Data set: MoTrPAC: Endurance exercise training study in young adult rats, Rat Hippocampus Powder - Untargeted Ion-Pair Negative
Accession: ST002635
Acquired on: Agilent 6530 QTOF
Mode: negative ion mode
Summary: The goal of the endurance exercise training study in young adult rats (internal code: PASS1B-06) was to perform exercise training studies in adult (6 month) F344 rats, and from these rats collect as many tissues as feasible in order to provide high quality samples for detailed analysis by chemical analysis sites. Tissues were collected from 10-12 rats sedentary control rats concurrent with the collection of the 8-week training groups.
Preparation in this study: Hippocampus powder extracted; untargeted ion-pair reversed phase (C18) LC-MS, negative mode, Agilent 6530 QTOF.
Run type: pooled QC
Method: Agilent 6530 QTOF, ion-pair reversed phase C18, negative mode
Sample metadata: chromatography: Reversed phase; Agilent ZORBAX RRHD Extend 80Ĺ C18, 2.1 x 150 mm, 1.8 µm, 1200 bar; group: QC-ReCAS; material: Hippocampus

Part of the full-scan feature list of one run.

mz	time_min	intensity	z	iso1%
499.365	15.97	1.6e3	-	-
834.531	15.97	1.6e3	-	-
465.321	15.97	1.5e3	-	-
729.295	15.97	1.4e3	-	-
486.381	15.97	1.0e3	-	-
913.586	15.97	1.0e3	-	-
1088.651	15.99	3.4e3	1	81
837.310	15.99	3.2e3	1	40
831.362	15.99	3.1e3	1	34
1187.745	15.99	2.0e3	1	77
922.288	15.99	1.6e3	1	53
916.339	15.99	1.4e3	-	-
1007.268	15.99	1.4e3	-	-
437.268	15.99	1.2e3	-	-
913.368	15.99	1.1e3	-	-
1004.290	15.99	1.0e3	-	-
650.383	15.99	1.0e3	-	-
919.314	15.99	1.0e3	-	-
834.336	16.00	2.9e3	1	37
878.627	16.00	2.0e3	1	62
758.528	16.00	1.7e3	-	-
668.443	16.00	1.3e3	-	-
606.377	16.00	1.1e3	-	-
949.539	16.02	2.8e3	-	-
558.332	16.02	2.5e3	-	-
579.349	16.02	2.3e3	-	-
1033.530	16.02	1.6e3	-	-
560.335	16.02	1.5e3	-	-
637.470	16.02	1.4e3	-	-
661.539	16.02	1.2e3	-	-
948.552	16.04	3.1e3	-	-
1030.554	16.04	2.4e3	1	52
293.249	16.04	2.0e3	-	-
924.869	16.04	1.5e3	1	48
632.385	16.04	1.1e3	-	-
910.616	16.04	1.0e3	-	-
665.473	16.05	1.9e3	1	49
595.541	16.05	1.7e3	1	61
1024.607	16.05	1.4e3	-	-
545.489	16.05	1.3e3	-	-
542.302	16.05	9.0e2	-	-
571.471	16.05	9.0e2	-	-
586.530	16.07	3.2e3	-	-
1027.582	16.07	2.4e3	1	60
896.659	16.07	2.1e3	1	45
1089.898	16.07	2.1e3	-	-
1141.800	16.07	1.9e3	-	-
414.360	16.07	1.7e3	-	-
630.390	16.07	1.7e3	-	-
687.542	16.07	1.5e3	1	43
542.514	16.07	1.3e3	-	-
864.443	16.07	1.2e3	-	-
1001.841	16.07	1.1e3	1	87
506.420	16.07	1.1e3	-	-
836.549	16.07	1.0e3	-	-
1115.530	16.07	9.1e2	-	-
593.468	16.07	8.7e2	-	-
782.440	16.09	2.8e3	1	55
703.410	16.09	2.7e3	1	44
785.415	16.09	2.4e3	-	-
923.865	16.09	2.3e3	-	-
594.391	16.09	2.2e3	-	-
702.639	16.09	1.4e3	1	62
589.195	16.10	2.8e3	-	-
592.169	16.10	2.2e3	-	-
668.222	16.10	1.9e3	-	-
978.658	16.10	1.8e3	1	58
510.167	16.10	1.8e3	-	-
608.394	16.10	1.8e3	1	57
671.198	16.10	1.7e3	-	-
674.173	16.10	1.4e3	-	-
738.734	16.10	9.8e2	-	-
595.144	16.10	9.5e2	-	-
870.394	16.10	8.9e2	-	-
611.370	16.12	2.0e3	-	-
528.472	16.12	1.6e3	-	-
1181.199	16.12	1.6e3	-	-
665.248	16.12	1.5e3	-	-
784.473	16.12	1.1e3	-	-
604.362	16.12	1.0e3	-	-
677.146	16.12	9.9e2	-	-
893.504	16.12	9.5e2	-	-
810.491	16.12	8.8e2	-	-
609.486	16.14	3.2e3	1	42
723.477	16.14	2.7e3	1	56
945.710	16.15	2.8e3	-	-
971.593	16.15	2.7e3	1	53
544.278	16.15	1.7e3	-	-
498.244	16.15	1.5e3	-	-
974.570	16.15	1.3e3	1	74
594.377	16.15	1.1e3	-	-
732.453	16.15	1.1e3	-	-
576.375	16.15	9.2e2	-	-
1108.848	16.17	3.1e3	1	77
1190.851	16.17	1.7e3	1	82
830.630	16.17	1.4e3	1	48
571.507	16.17	1.2e3	-	-
352.245	16.17	1.1e3	-	-
536.182	16.19	2.9e3	-	-
854.627	16.19	2.7e3	1	51
